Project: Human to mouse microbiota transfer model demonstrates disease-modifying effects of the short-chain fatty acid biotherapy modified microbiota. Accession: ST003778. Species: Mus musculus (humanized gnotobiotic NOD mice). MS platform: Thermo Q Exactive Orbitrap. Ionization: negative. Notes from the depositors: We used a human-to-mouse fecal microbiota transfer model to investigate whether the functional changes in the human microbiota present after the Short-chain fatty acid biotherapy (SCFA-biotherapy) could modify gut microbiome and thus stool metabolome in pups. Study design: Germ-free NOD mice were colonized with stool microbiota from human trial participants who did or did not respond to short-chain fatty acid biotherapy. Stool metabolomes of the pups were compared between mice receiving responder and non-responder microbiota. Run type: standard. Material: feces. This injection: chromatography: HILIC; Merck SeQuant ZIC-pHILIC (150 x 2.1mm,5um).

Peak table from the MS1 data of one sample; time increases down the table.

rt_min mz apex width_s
5.77 261.0326 5.4e4 20
5.77 150.0673 5.3e4 9
5.77 156.0665 3.3e4 19
5.79 367.0353 8.9e4 9
5.79 200.0330 8.9e4 20
5.81 159.0665 8.5e4 15
5.81 305.9971 6.4e4 20
5.81 177.0774 6.2e4 4
5.81 616.0803 4.3e4 28
5.82 198.9544 4.6e4 55
5.82 508.3125 4.3e4 7
5.84 134.0611 1.1e5 24
5.84 262.0334 5.0e4 16
5.84 99.0199 4.5e4 50
5.85 93.0012 1.6e5 29
5.85 91.0281 9.2e4 29
5.85 202.0563 8.8e4 3
5.85 91.0326 6.5e4 17
5.85 127.0398 3.4e4 18
5.85 411.9603 3.1e4 21
5.87 451.3608 3.7e4 4
5.87 96.9848 3.2e4 20
5.87 117.0442 3.1e4 16
5.88 369.0629 5.4e4 28
5.88 433.0073 4.7e4 8
5.88 102.0560 3.3e4 7
5.88 148.0754 3.0e4 9
5.93 202.0717 7.9e4 7
5.93 142.0508 4.6e4 12
5.93 145.9786 4.0e4 22
5.94 329.0706 8.9e4 63
5.94 91.0162 6.6e4 9
5.94 102.9898 3.7e4 6
5.94 345.9892 3.3e4 18
5.96 253.0954 1.3e5 7
5.96 252.9987 1.1e5 5
5.96 91.0304 9.7e4 14
5.96 202.0509 6.4e4 7
5.96 435.0355 4.3e4 28
5.96 115.0518 3.5e4 8
5.96 282.9110 3.1e4 8
5.98 186.1134 8.0e4 29
5.98 189.9428 3.9e4 16
5.98 312.9527 3.2e4 13
5.98 475.0268 3.0e4 24
5.99 440.8599 1.3e5 57
5.99 268.9243 9.4e4 57
5.99 186.0229 6.0e4 33
5.99 98.0246 4.5e4 37
5.99 148.0524 4.0e4 22
5.99 121.0518 3.6e4 5
6.01 253.0054 4.4e4 7
6.02 142.9171 4.7e4 32
6.02 103.0148 3.6e4 19
6.02 273.9167 3.6e4 38
6.04 223.7981 3.5e4 4
6.04 206.9114 3.2e4 8
6.04 185.6074 3.1e4 19
6.05 85.9995 6.1e4 45
6.05 484.8498 5.9e4 43
6.05 114.0560 3.1e4 13
6.07 98.9490 4.4e4 17
6.09 105.9358 6.8e4 57
6.09 321.1072 6.5e4 51
6.09 551.2849 3.3e4 18
6.09 148.0579 3.3e4 12
6.09 144.1110 3.2e4 6
6.09 130.0410 3.0e4 11
6.10 328.8789 6.7e4 31
6.10 377.9824 6.5e4 32
6.10 167.9317 4.8e4 36
6.10 394.8525 4.7e4 34
6.12 207.9449 7.1e4 39
6.12 145.9706 4.5e4 53
6.13 107.0362 1.4e5 4
6.13 206.0466 9.4e4 63
6.13 91.0299 7.3e4 7
6.13 138.0672 5.1e4 8
6.13 500.8208 4.7e4 37
6.13 133.0518 4.3e4 9
6.13 220.9362 4.2e4 48
6.13 134.0361 4.0e4 12
6.13 189.0775 3.6e4 13
6.13 347.8856 3.5e4 33
6.13 186.0780 3.1e4 7
6.15 146.9658 1.9e5 54
6.15 312.0112 6.8e4 59
6.15 229.9350 3.5e4 37
6.15 628.7698 3.2e4 27
6.16 350.8697 1.5e5 55
6.16 260.9286 3.9e4 29
6.18 310.8775 1.8e5 64
6.18 356.9039 6.0e4 51
6.19 522.8053 5.2e4 35
6.21 416.8412 1.4e5 52
6.21 185.9633 3.4e4 36
6.23 135.9709 8.2e4 37
6.23 290.0294 4.8e4 53
6.23 378.8857 4.6e4 33
6.24 250.0367 7.8e4 55
6.24 151.0314 4.1e4 9
6.26 151.0315 3.2e4 13
6.27 101.9807 7.5e4 51
6.29 506.8317 9.7e4 33
6.29 612.7950 5.0e4 41
6.29 417.9745 4.1e4 37
6.29 96.9881 3.3e4 27
6.29 213.1860 3.1e4 17
6.30 464.3015 1.4e5 28
6.30 172.9579 6.9e4 58
6.30 101.9889 4.1e4 50
6.30 202.1070 3.3e4 8
6.30 261.1498 3.1e4 21
6.32 200.9419 6.1e4 55
6.32 456.8335 5.4e4 44
6.32 546.8235 4.5e4 37
6.32 97.0294 3.1e4 13
6.35 465.3047 4.6e4 26
6.35 246.8979 4.2e4 30
6.35 286.8903 3.3e4 37
6.37 313.9096 4.0e4 27
6.37 372.8775 3.2e4 33
6.38 440.8864 4.5e4 39
6.38 115.0722 3.0e4 9
6.40 272.0181 4.2e4 38
6.40 245.0673 3.8e4 9
6.40 193.0505 3.6e4 37
6.40 584.9669 3.5e4 10
6.40 149.0078 3.4e4 14
6.43 109.0405 2.2e5 6
6.43 136.0515 1.2e5 5
6.43 121.0517 1.1e5 4
6.43 163.0622 9.2e4 7
6.43 277.0828 8.9e4 9
6.43 214.0485 7.4e4 13
6.43 320.0127 6.3e4 9
6.43 124.0514 6.2e4 11
6.43 123.0563 5.4e4 24
6.43 150.0674 5.1e4 11
6.43 148.0530 3.8e4 8
6.43 360.0046 3.6e4 6
6.43 138.9873 3.5e4 20
6.43 95.0249 3.3e4 19
6.43 113.0356 3.3e4 24
6.45 148.0759 5.7e4 18
6.45 340.0363 4.0e4 8
6.45 222.0344 3.7e4 10
6.45 288.8961 3.7e4 21
6.46 107.0363 1.1e5 17
6.46 132.0566 8.0e4 19
6.46 300.0442 7.7e4 8
6.46 276.0490 6.1e4 10
6.46 136.0403 6.0e4 24
6.46 133.0517 5.5e4 6
6.46 254.0410 4.3e4 10
6.46 406.0083 4.2e4 7
6.46 269.2485 4.2e4 25
6.46 169.0143 3.4e4 28
6.48 234.0722 5.3e4 7
6.48 495.2916 4.4e4 20
6.48 425.9766 3.6e4 8
6.48 762.4764 3.4e4 30
6.48 320.8960 3.2e4 35
6.49 125.0243 4.5e4 8
6.49 256.0802 4.3e4 10
6.49 91.0399 3.0e4 15
6.51 228.9572 4.1e4 37
6.51 207.1500 3.8e4 9
6.51 97.0294 3.3e4 13
6.51 99.0451 3.2e4 13
6.52 130.9311 9.9e4 41
6.52 120.0566 5.4e4 20
6.52 130.0409 5.0e4 8
6.52 283.0492 5.0e4 21
6.52 131.0357 4.4e4 10
6.52 182.9234 3.8e4 41
6.52 110.0360 3.3e4 14
6.52 111.0199 3.2e4 29
6.54 395.0206 1.1e5 22
6.54 132.9293 6.2e4 18
6.54 149.0400 6.1e4 6
6.54 370.0259 5.5e4 8
6.54 261.0740 3.7e4 11
6.54 491.3077 3.2e4 11
6.55 307.0676 2.3e5 33
6.55 288.1563 1.8e5 22
6.55 761.4724 8.8e4 27
6.55 248.0926 7.1e4 14
6.55 124.0120 6.6e4 18
6.55 223.0386 6.6e4 47
6.55 369.0628 6.1e4 14
6.55 699.4778 6.0e4 22
6.55 435.0116 5.7e4 12
6.55 115.0438 4.0e4 10
6.55 203.0712 3.9e4 8
6.55 435.0376 3.7e4 12
6.57 142.0226 2.2e5 31
6.57 116.0434 1.5e5 8
6.57 329.0494 1.0e5 20
6.57 180.9261 7.5e4 65
6.57 517.3323 5.9e4 20
6.57 100.9885 5.1e4 16
6.57 378.8855 5.0e4 9
6.57 379.8815 4.7e4 42
6.57 240.0431 4.6e4 9
6.57 215.0926 3.5e4 11
6.58 108.9961 1.0e5 32
6.58 121.0146 9.4e4 11
6.58 230.0819 9.3e4 16
6.58 142.0660 8.7e4 7
6.58 261.1370 8.1e4 18
6.58 119.0501 4.6e4 19
6.60 116.0503 2.1e5 12
6.60 531.2545 1.7e5 54
6.60 373.0391 1.3e5 30
6.60 184.0767 1.2e5 10
6.60 479.0030 8.3e4 27
6.60 264.0617 5.2e4 9
6.60 117.0195 4.6e4 14
6.60 169.0868 3.8e4 8
6.60 316.0455 3.3e4 5
6.60 148.0578 3.2e4 7
6.60 518.9952 3.1e4 12
6.62 473.3105 1.5e5 31
6.62 156.0817 9.1e4 11
6.62 475.9894 7.0e4 9
6.62 214.8327 6.4e4 11
6.62 435.9963 6.2e4 6
6.62 185.0818 6.1e4 22
6.62 330.0336 6.0e4 8
6.62 136.8627 5.4e4 10
6.62 162.9029 5.3e4 6
6.62 142.0507 4.4e4 12
6.62 124.0163 3.4e4 20
6.63 202.0617 2.0e5 10
6.63 149.0474 6.7e4 16
6.63 200.1656 4.5e4 19
6.63 140.0717 4.5e4 30
6.63 456.8328 4.3e4 5
6.63 351.0576 4.1e4 25
6.65 113.0243 1.5e5 32
6.65 130.0409 3.4e4 6
6.65 102.9897 3.3e4 8
6.66 95.0137 1.4e5 28
6.66 177.0193 1.2e5 10
6.66 233.1030 7.0e4 4
6.66 538.2909 6.1e4 14
6.66 297.2435 4.1e4 6
6.66 193.0504 4.1e4 6
6.66 248.9732 4.0e4 24
6.68 131.0712 5.4e4 6
6.68 257.2390 4.6e4 15
6.68 227.0923 4.5e4 25
6.69 326.0846 1.2e5 21
6.69 125.0242 4.7e4 8
6.71 135.0450 1.1e5 10
6.71 510.1176 9.5e4 4
6.72 143.0712 2.2e5 9
6.72 218.0822 2.1e5 7
6.72 220.1465 1.7e5 71
6.72 115.0878 1.6e5 9
6.72 200.0327 1.6e5 7
6.72 159.1018 1.1e5 15
6.72 265.1474 9.9e4 48
6.72 250.1447 7.7e4 80
6.74 630.3860 2.2e5 5
6.74 308.1001 2.0e5 8
6.74 488.1366 1.5e5 8
6.74 174.0782 1.5e5 7
6.74 461.2651 1.4e5 6
6.74 146.0471 1.3e5 6
6.74 280.1528 1.2e5 8
6.74 233.1545 1.1e5 10
6.74 380.1921 1.1e5 5
6.74 427.2889 1.1e5 8
6.74 226.1083 1.1e5 10
6.74 309.1721 8.5e4 9
6.75 154.0873 2.2e5 27
6.75 486.1484 2.1e5 5
6.75 286.0917 2.0e5 9
6.75 334.1870 2.0e5 6
6.75 685.3119 1.9e5 9
6.75 157.0507 1.8e5 9
6.75 165.9965 1.6e5 5
6.75 238.1085 1.6e5 31
6.75 101.0242 1.6e5 7
6.75 460.3023 1.6e5 6
6.75 486.1967 1.5e5 7
6.75 99.0449 1.4e5 8
6.75 844.4659 1.4e5 4
6.75 763.4483 1.3e5 6
6.75 304.1767 1.3e5 6
6.75 122.0534 8.6e4 9
6.75 110.0246 8.1e4 22
6.77 171.0664 1.9e5 9
6.77 517.3475 1.8e5 4
6.77 243.1474 1.7e5 5
6.77 239.0903 1.6e5 6
6.77 420.1271 1.5e5 7
6.77 908.9574 1.5e5 5
6.77 326.1638 1.2e5 5
6.77 157.0867 1.2e5 6
6.77 203.0206 1.2e5 8
6.77 510.2110 1.1e5 6
6.77 222.1582 1.1e5 9
6.77 255.0551 1.0e5 10
6.77 324.3877 1.0e5 10
6.77 220.1787 1.0e5 9
6.77 237.1116 1.0e5 10
6.77 155.1077 9.6e4 8
6.77 187.0610 9.3e4 10
6.77 159.0663 8.9e4 17
6.77 187.0975 7.9e4 11
6.77 152.0716 7.9e4 12
6.77 132.0314 6.7e4 8
6.79 115.0659 1.9e5 8
6.79 426.1353 1.4e5 12
6.79 221.0819 1.4e5 47
6.79 526.2534 1.4e5 8
6.79 157.1342 1.3e5 6
6.79 601.3305 1.3e5 5
6.79 879.6266 1.2e5 7
6.79 300.0864 1.2e5 9
6.79 108.0415 9.7e4 10
6.79 381.2024 9.4e4 24
6.79 143.0348 7.7e4 20
6.80 686.3155 8.4e4 8
6.82 510.1180 1.1e5 7
6.82 269.0455 9.7e4 14
6.82 170.0822 8.0e4 12
6.83 364.1349 1.5e5 13
6.83 345.0538 1.2e5 5
6.83 171.1025 9.4e4 12
6.83 671.7637 8.9e4 11
6.83 222.0534 8.2e4 13
6.83 544.2863 7.2e4 6
6.83 448.1174 6.6e4 6
6.85 285.1070 1.6e5 19
6.85 307.0860 4.4e4 7
6.86 263.0988 1.1e5 11
6.88 537.2875 1.6e5 42
6.88 536.2925 1.4e5 21
6.88 245.0461 1.1e5 10
6.88 245.1270 8.9e4 5
6.88 761.4640 7.5e4 12
6.88 103.0148 3.9e4 4
6.88 132.9293 3.5e4 7
6.89 329.0717 1.3e5 14
6.89 208.0377 5.4e4 7
6.89 98.0246 5.2e4 19
6.89 456.1804 4.6e4 11
6.89 759.4211 4.4e4 6
6.89 297.2434 4.0e4 25
6.91 473.3105 8.6e4 40
6.91 369.0626 7.7e4 7
6.91 163.0399 5.1e4 10
6.91 557.1379 4.9e4 7
6.91 227.0924 4.2e4 17
6.91 100.9881 4.2e4 7
6.91 193.0139 3.9e4 11
6.91 128.9328 3.6e4 5
6.92 308.0880 7.3e4 9
6.92 535.1562 6.8e4 9
6.92 126.9359 4.6e4 10
6.92 762.4713 4.3e4 15
6.92 325.0891 3.2e4 13
6.94 491.1917 1.2e5 11
6.94 513.1746 9.7e4 11
6.94 223.0973 9.4e4 7
6.94 223.0313 8.0e4 10
6.94 289.0569 6.6e4 12
6.94 323.0415 5.8e4 8
6.94 435.0374 5.3e4 10
6.94 330.0714 5.2e4 16
6.94 541.0015 4.5e4 10
6.94 518.9947 4.4e4 13
6.94 413.0304 4.1e4 11
6.94 279.2324 3.7e4 10
6.94 663.1031 3.5e4 6
6.94 490.2552 3.5e4 16
6.94 386.1824 3.2e4 7
6.96 479.0032 1.3e5 11
6.96 351.0570 7.4e4 15
6.96 214.8327 5.5e4 89
6.96 145.9835 5.3e4 21
6.96 600.9404 4.7e4 7
6.97 395.0207 2.2e5 12
6.97 329.0497 1.6e5 13
6.97 151.0301 1.4e5 10
6.97 105.0556 1.1e5 9
6.97 283.0491 1.0e5 14
6.97 500.9848 8.0e4 12
6.99 245.0666 1.6e5 21
6.99 435.0114 7.9e4 12
6.99 195.0468 4.0e4 7
6.99 410.9946 3.9e4 11
6.99 189.0771 3.4e4 15
7.00 584.9677 7.0e4 13
7.00 457.0215 5.7e4 14
7.02 311.0732 1.4e5 9
